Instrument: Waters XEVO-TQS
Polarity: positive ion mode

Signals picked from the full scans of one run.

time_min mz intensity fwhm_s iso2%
3.63 144.939 1.8e7 203 -
3.88 262.672 1.8e7 97 -
3.88 144.747 1.6e7 196 -
3.88 263.248 1.6e7 42 -
3.90 140.137 6.7e7 126 -
3.90 139.497 2.9e7 126 -
3.92 180.919 3.7e7 206 -
3.92 262.608 1.7e7 75 -
3.93 139.945 7.5e7 125 -
3.93 139.881 7.0e7 124 -
3.93 180.791 3.8e7 172 -
3.93 145.131 1.7e7 210 -
3.95 140.009 7.3e7 135 -
3.95 140.265 5.1e7 127 -
4.00 180.983 4.1e7 177 -
4.02 262.800 2.2e7 83 -
4.02 262.992 2.0e7 92 -
4.02 263.120 1.9e7 90 -
4.02 262.544 1.6e7 71 -
4.04 180.727 3.4e7 181 -
4.04 262.928 2.0e7 93 -
4.07 262.736 2.1e7 90 -
4.09 139.689 6.5e7 126 -
4.09 139.625 5.4e7 131 -
4.09 263.184 1.6e7 90 -
4.11 140.073 7.1e7 130 -
4.13 263.056 2.1e7 99 -
4.15 140.393 1.7e7 79 -
4.18 180.599 2.8e7 147 -
4.20 139.817 6.7e7 138 -
4.20 145.003 1.7e7 206 -
4.22 262.864 2.0e7 94 -
4.25 140.201 6.6e7 129 -
4.25 181.111 4.0e7 184 -
4.25 181.047 3.8e7 171 -
4.25 140.329 3.3e7 122 -
4.27 139.753 6.6e7 129 -
4.27 139.561 4.6e7 129 -
4.30 180.663 3.0e7 190 -
4.36 180.855 3.6e7 177 -
4.36 128.997 1.5e7 87 -
4.41 181.303 2.6e7 203 -
4.43 181.239 3.3e7 179 -
4.45 180.535 2.2e7 167 -
4.46 356.841 1.9e7 250 -
4.67 181.175 3.8e7 183 -
4.76 356.969 1.8e7 235 -
4.76 359.082 1.7e7 236 -
4.78 128.869 1.6e7 88 -
4.99 357.033 1.8e7 224 -
4.99 356.585 1.7e7 232 -
5.01 358.697 2.2e7 253 -
5.06 609.881 1.6e7 115 -
5.08 799.023 1.9e7 267 -
5.20 358.633 2.2e7 260 -
5.20 798.767 1.9e7 279 -
5.31 270.034 4.0e7 264 -
5.54 358.890 2.3e7 261 -
5.63 358.569 2.2e7 244 -
5.63 240.522 1.6e7 88 -
5.64 356.649 1.9e7 235 -
5.64 358.313 1.7e7 244 -
5.66 358.761 2.5e7 265 -
5.68 798.639 2.0e7 271 -
5.73 358.441 2.1e7 256 -
5.73 358.377 2.0e7 260 -
5.75 358.953 2.2e7 248 -
5.75 356.713 2.0e7 246 -
5.79 798.895 2.0e7 299 -
5.80 799.151 1.6e7 233 -
5.82 267.794 4.9e7 267 -
5.82 267.730 4.6e7 248 -
5.82 798.575 1.8e7 285 -
5.86 799.407 1.6e7 196 -
5.87 356.905 2.0e7 243 -
5.87 798.831 1.9e7 298 -
5.91 799.087 1.9e7 287 -
5.91 798.959 1.8e7 298 -
5.93 356.777 1.8e7 248 -
5.93 798.511 1.8e7 268 -
5.93 799.343 1.8e7 235 -
5.93 799.471 1.6e7 182 -
5.96 267.922 5.2e7 264 -
6.00 358.825 2.3e7 247 -
6.03 267.986 5.2e7 266 -
6.03 267.538 3.5e7 254 -
6.05 268.306 2.7e7 304 -
6.07 268.178 4.8e7 274 -
6.07 270.226 2.8e7 259 -
6.09 268.114 5.4e7 272 -
6.09 267.602 3.8e7 251 -
6.12 356.521 1.7e7 195 -
6.12 832.434 1.6e7 57 -
6.17 799.215 1.6e7 181 -
6.19 359.146 1.7e7 155 -
6.21 269.522 3.2e7 252 -
6.23 357.097 1.6e7 176 -
6.24 270.162 3.6e7 236 -
6.30 798.447 1.8e7 207 -
6.31 269.906 4.1e7 249 -
6.31 269.970 4.1e7 255 -
6.33 358.505 2.3e7 244 -
6.35 799.279 1.7e7 206 -
6.37 270.290 2.0e7 250 -
6.37 798.383 1.5e7 175 -
6.39 761.003 1.7e7 128 -
6.40 269.586 3.3e7 260 -
6.42 833.010 1.6e7 6 -
6.44 686.243 1.6e7 176 -
6.47 760.299 2.3e7 235 -
6.51 267.474 3.3e7 235 -
6.53 760.427 2.0e7 253 -
6.53 760.683 1.8e7 182 -
6.60 798.703 1.9e7 298 -
6.63 760.491 2.1e7 244 -
6.74 267.858 5.2e7 270 -
6.74 269.458 2.9e7 260 -
6.76 269.394 2.1e7 258 -
6.79 757.355 1.7e7 182 -
6.79 761.067 1.6e7 112 -
6.86 359.018 2.1e7 261 -
6.91 269.842 4.4e7 252 -
6.91 270.098 3.9e7 264 -
6.93 269.714 4.1e7 252 -
6.93 757.419 2.5e7 204 -
6.93 760.555 1.7e7 183 -
6.93 760.875 1.6e7 130 -
6.95 267.666 4.0e7 248 -
6.95 269.778 4.0e7 260 -
6.95 179.254 3.6e7 232 -
6.95 239.818 1.6e7 8 -
6.98 269.650 3.7e7 253 -
6.98 267.410 2.1e7 253 -
7.00 760.811 1.7e7 169 -
7.00 760.619 1.6e7 149 -
7.02 760.363 2.2e7 228 -
7.06 268.050 5.1e7 273 -
7.14 178.614 2.9e7 206 -
7.16 179.190 4.4e7 219 -
7.16 178.934 4.1e7 215 -
7.16 178.870 4.0e7 207 -
7.16 178.742 3.7e7 208 -
7.18 760.747 1.6e7 146 -
7.20 179.126 4.4e7 208 -
7.20 178.550 2.3e7 212 -
7.20 179.382 1.6e7 109 -
7.21 179.062 4.5e7 220 -
7.21 178.806 4.0e7 185 -
7.21 178.678 3.4e7 210 -
7.23 178.998 4.3e7 205 -
7.27 162.033 2.0e7 249 -
7.28 179.318 3.0e7 203 -
7.43 750.762 1.7e7 151 -
7.43 343.718 1.6e7 48 -
7.46 162.097 2.1e7 253 -
7.48 161.777 2.0e7 242 -
7.48 162.225 1.8e7 170 -
7.50 253.005 3.5e7 187 -
7.50 252.877 3.4e7 199 -
7.50 251.085 3.3e7 202 -
7.50 161.841 2.0e7 219 -
7.50 161.713 2.0e7 153 -
7.51 251.213 2.6e7 192 -
7.51 751.082 1.7e7 72 -
7.57 161.905 2.1e7 201 -
7.60 359.594 1.7e7 15 -
7.64 622.042 1.8e7 155 -
7.64 622.490 1.6e7 24 -
7.69 665.888 1.6e7 102 -
7.71 250.829 3.6e7 204 -
7.71 253.069 3.3e7 201 -
7.71 533.901 1.8e7 156 -
7.71 750.826 1.7e7 148 -
7.71 751.146 1.6e7 135 -
7.73 534.285 2.0e7 222 -
7.73 144.939 1.9e7 176 -
7.73 445.949 1.6e7 23 -
7.74 250.957 3.8e7 200 -
7.74 252.813 3.3e7 204 -
7.74 250.509 3.1e7 176 -
7.74 666.208 1.7e7 133 -
7.76 666.272 1.6e7 107 -
7.78 343.846 1.8e7 91 -
7.78 118.177 1.7e7 117 -
7.80 750.890 1.7e7 162 -
7.80 751.018 1.7e7 105 -
7.80 343.910 1.6e7 75 -
7.83 250.765 3.6e7 198 -
7.83 750.954 1.7e7 185 -
7.87 118.113 1.8e7 114 -
7.88 710.054 1.6e7 101 -
7.90 252.493 2.6e7 167 -
7.90 578.388 1.9e7 153 -
7.90 490.117 1.8e7 177 -
7.92 341.285 1.6e7 65 -
7.92 710.246 1.6e7 78 -
7.94 162.161 1.9e7 217 -
7.94 233.672 1.8e7 92 -
7.96 252.749 3.4e7 188 -
7.96 252.621 3.1e7 195 -
7.96 533.773 1.7e7 121 -
7.97 250.573 3.3e7 185 -
7.97 252.685 3.2e7 184 -
8.01 250.893 3.7e7 192 -
8.01 250.637 3.6e7 184 -
8.03 252.429 1.9e7 165 -
8.03 181.111 1.7e7 78 -
8.03 490.053 1.6e7 134 -
8.06 252.557 3.0e7 188 -
8.06 253.197 2.4e7 200 -
8.08 117.985 1.8e7 119 -
8.10 252.941 3.4e7 185 -
8.10 233.992 1.8e7 101 -
8.11 578.260 2.0e7 215 -
8.11 324.449 1.6e7 83 -
8.13 489.925 1.7e7 133 -
8.13 489.797 1.5e7 98 -
8.15 490.373 1.6e7 121 -
8.15 577.748 1.5e7 109 -
8.17 235.912 1.9e7 102 -
8.17 234.120 1.8e7 97 -
8.17 324.961 1.7e7 106 -
8.18 234.056 1.8e7 99 -
8.18 180.983 1.8e7 79 -
8.20 181.047 1.8e7 80 -
8.20 490.309 1.6e7 130 -
8.22 489.861 1.6e7 134 -
8.24 178.998 3.5e7 109 -
8.24 666.080 1.8e7 108 -
8.24 180.919 1.7e7 77 -
8.25 233.928 2.1e7 104 -
8.25 233.608 1.7e7 92 -
8.27 236.040 1.9e7 91 -
8.29 145.003 1.6e7 109 -
8.31 235.784 1.8e7 95 -
8.31 490.245 1.7e7 131 -
8.31 235.592 1.6e7 91 -
8.34 233.800 1.9e7 104 -
8.34 577.940 1.9e7 187 -
8.34 533.837 1.7e7 140 -
8.38 578.004 2.0e7 200 -
8.38 534.221 1.9e7 257 -
8.40 235.720 1.8e7 89 -
8.40 150.189 1.6e7 85 -
8.41 534.093 1.9e7 253 -
8.41 235.656 1.7e7 92 -
8.41 235.528 1.6e7 79 -
8.41 118.305 1.5e7 70 -
8.43 490.181 1.7e7 132 -
8.45 710.118 1.6e7 110 -
8.47 117.921 1.7e7 110 -
8.48 534.157 2.0e7 261 -
8.48 578.324 1.9e7 181 -
8.48 666.336 1.6e7 132 -
8.50 118.049 1.9e7 116 -
8.50 118.241 1.8e7 104 -
8.52 178.614 2.5e7 88 -
8.52 489.989 1.7e7 132 -
8.52 665.952 1.6e7 126 -
8.54 235.848 1.8e7 93 -
8.54 235.976 1.8e7 98 -
8.55 621.978 1.9e7 148 -
8.55 577.812 1.8e7 138 -
8.55 534.349 1.8e7 216 -
8.55 149.868 1.8e7 55 -
8.57 578.132 2.0e7 244 -
8.57 621.914 1.8e7 153 -
8.59 233.736 1.9e7 105 -
8.59 534.413 1.7e7 173 -
8.59 666.016 1.7e7 119 -
8.59 181.175 1.6e7 71 -
8.61 178.934 3.6e7 107 -
8.61 178.742 2.8e7 105 -
8.63 161.649 1.7e7 147 -
8.63 534.477 1.5e7 112 -
8.64 150.125 1.6e7 69 -
8.66 578.196 2.0e7 215 -
8.66 621.850 1.8e7 120 -
8.68 161.969 2.1e7 267 -
8.68 577.876 2.0e7 145 -
8.68 533.965 2.0e7 197 -
8.68 180.855 1.7e7 80 -
8.68 149.932 1.6e7 60 -
8.68 666.144 1.6e7 109 -
8.68 621.786 1.6e7 101 -
8.70 178.550 1.8e7 86 -
8.70 149.996 1.6e7 80 -
8.73 179.190 3.8e7 108 -
8.73 179.126 3.7e7 104 -
8.73 179.062 3.5e7 108 -
8.73 178.870 3.5e7 108 -
8.73 179.254 3.2e7 103 -
8.73 179.318 2.3e7 92 -
8.77 150.060 1.6e7 74 -
8.78 534.029 2.0e7 220 -
8.78 622.298 2.0e7 147 -
8.78 233.864 1.9e7 106 -
8.78 622.234 1.8e7 148 -
8.78 150.317 1.8e7 60 -
8.80 709.990 1.8e7 98 -
8.84 578.452 1.6e7 140 -
8.85 578.068 1.9e7 212 -
8.85 622.106 1.9e7 157 -
8.85 622.170 1.8e7 155 -
8.87 622.362 1.7e7 150 -
9.05 178.678 3.0e7 97 -
9.07 178.806 3.4e7 106 -
9.07 251.277 1.7e7 103 -
9.07 240.074 1.6e7 10 -
9.12 250.701 3.6e7 158 -
9.12 324.769 2.1e7 112 -
9.12 324.513 1.6e7 108 -
9.12 236.104 1.5e7 91 -
9.15 251.149 3.0e7 200 -
9.15 250.445 2.3e7 198 -
9.17 253.133 3.3e7 182 -
9.17 253.261 1.8e7 124 -
9.17 609.433 1.7e7 8 -
9.17 325.025 1.6e7 99 -
9.19 324.833 1.9e7 109 -
9.19 324.897 1.7e7 104 -
9.19 324.577 1.7e7 105 -
9.19 387.952 1.6e7 20 -
9.21 341.797 2.9e7 196 -
9.21 340.005 2.1e7 170 -
9.21 459.775 2.0e7 17 -
9.21 611.161 1.8e7 12 -
9.21 611.801 1.7e7 8 -
9.23 251.021 3.5e7 188 -
9.23 341.733 3.1e7 42 -
9.23 341.541 2.9e7 37 -
9.23 610.841 2.1e7 12 -
9.23 341.285 2.0e7 72 -
9.23 324.641 1.9e7 113 -
9.23 611.673 1.6e7 6 -
9.23 343.910 1.5e7 18 -
9.24 686.627 4.1e7 25 -
9.24 687.331 2.7e7 21 -
9.24 342.053 2.6e7 42 -
9.24 687.843 2.3e7 10 -
9.24 687.651 2.1e7 6 -
9.24 610.777 2.0e7 14 -
9.24 339.365 1.8e7 10 -
9.24 611.929 1.6e7 8 -
9.24 430.457 1.6e7 6 -
9.26 684.066 1.3e8 97 -
9.26 683.810 1.3e8 101 -
9.26 684.130 1.3e8 96 -
9.26 683.682 1.3e8 30 -
9.26 684.195 1.3e8 26 -
9.26 683.554 1.3e8 19 -
9.26 684.322 1.2e8 20 -
9.26 684.387 1.2e8 21 -
9.26 684.835 1.1e8 19 -
9.26 684.963 1.1e8 21 -
9.26 683.490 1.1e8 23 -
9.26 684.899 1.1e8 19 -
9.26 684.771 1.1e8 20 -
9.26 684.643 1.1e8 20 -
9.26 685.539 8.9e7 18 -
9.26 685.923 8.7e7 20 -
9.26 685.411 8.6e7 18 -
9.26 685.987 8.6e7 18 -
9.26 683.426 8.4e7 22 -
9.26 686.243 6.9e7 21 -
9.26 683.362 5.9e7 18 -
9.26 686.371 5.7e7 19 -
9.26 686.435 5.4e7 19 -
9.26 686.499 4.5e7 21 -
9.26 686.563 4.3e7 23 -
9.26 687.075 4.1e7 18 -
9.26 686.691 4.1e7 20 -
9.26 686.947 3.9e7 21 -
9.26 686.755 3.9e7 25 -
9.26 341.477 2.6e7 182 -
9.26 687.715 2.3e7 10 -
9.26 687.779 2.1e7 8 -
9.26 388.400 2.0e7 15 -
9.26 611.097 1.9e7 17 -
9.26 688.035 1.9e7 8 -
9.26 339.429 1.9e7 148 -
9.26 611.865 1.7e7 8 -
9.26 611.993 1.7e7 10 -
9.28 684.002 1.3e8 115 -
9.28 683.938 1.3e8 115 -
9.28 683.874 1.3e8 108 -
9.28 683.746 1.3e8 28 -
9.28 683.618 1.3e8 21 -
9.28 684.258 1.3e8 20 -
9.28 685.091 1.1e8 18 -
9.28 684.514 1.1e8 20 -
9.28 684.450 1.1e8 20 -
9.28 684.706 1.1e8 20 -
9.28 685.027 1.1e8 20 -
9.28 684.579 1.0e8 19 -
9.28 685.155 1.0e8 19 -
9.28 685.219 9.8e7 18 -
9.28 685.667 8.8e7 19 -
9.28 685.859 8.6e7 20 -
9.28 685.347 8.5e7 19 -
